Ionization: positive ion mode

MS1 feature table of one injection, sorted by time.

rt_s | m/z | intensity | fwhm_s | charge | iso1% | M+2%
979 | 258.130 | 2.4e1 | 6 | - | - | -
979 | 534.213 | 2.4e1 | 3 | - | - | -
979 | 756.289 | 2.4e1 | 8 | - | - | -
979 | 643.283 | 9.3e1 | 6 | - | - | -
979 | 665.304 | 7.6e1 | 4 | - | - | -
979 | 711.267 | 7.5e1 | 4 | - | - | -
979 | 1227.552 | 6.2e1 | 4 | 1 | 82 | -
979 | 1279.560 | 6.1e1 | 5 | 1 | 63 | -
979 | 881.613 | 5.7e1 | 3 | - | - | -
979 | 735.283 | 5.0e1 | 5 | - | - | -
979 | 682.297 | 4.8e1 | 5 | - | - | -
979 | 273.123 | 4.5e1 | 5 | 2 | 41 | -
979 | 644.273 | 3.9e1 | 5 | - | - | -
979 | 745.282 | 3.7e1 | 4 | - | - | -
979 | 743.250 | 3.1e1 | 4 | - | - | -
979 | 725.286 | 2.9e1 | 3 | - | - | -
980 | 717.278 | 8.3e1 | 5 | 1 | 49 | 58
980 | 664.308 | 7.9e1 | 5 | - | - | -
980 | 681.300 | 5.0e1 | 4 | - | - | -
980 | 660.269 | 4.7e1 | 6 | - | - | -
980 | 733.267 | 4.1e1 | 4 | - | - | -
980 | 582.232 | 3.5e1 | 6 | - | - | -
980 | 1278.548 | 2.5e1 | 4 | - | - | -
980 | 703.278 | 8.3e1 | 4 | - | - | -
980 | 1292.543 | 2.6e1 | 3 | - | - | -
980 | 508.199 | 2.3e1 | 6 | - | - | -
981 | 837.581 | 4.5e1 | 6 | - | - | -
981 | 876.662 | 6.5e1 | 6 | 1 | 52 | -
981 | 557.410 | 6.3e1 | 4 | - | - | -
981 | 1015.438 | 3.8e1 | 6 | - | - | -
981 | 741.447 | 3.1e1 | 4 | - | - | -
982 | 307.225 | 8.1e1 | 4 | - | - | -
982 | 1017.451 | 6.3e1 | 4 | - | - | -
982 | 876.650 | 6.1e1 | 6 | - | - | -
982 | 307.220 | 7.3e1 | 6 | 1 | 30 | -
982 | 921.450 | 3.3e1 | 5 | - | - | -
982 | 462.328 | 3.0e1 | 3 | - | - | -
982 | 738.534 | 3.0e1 | 3 | - | - | -
982 | 952.597 | 2.8e1 | 3 | - | - | -
983 | 905.477 | 9.8e1 | 4 | - | - | -
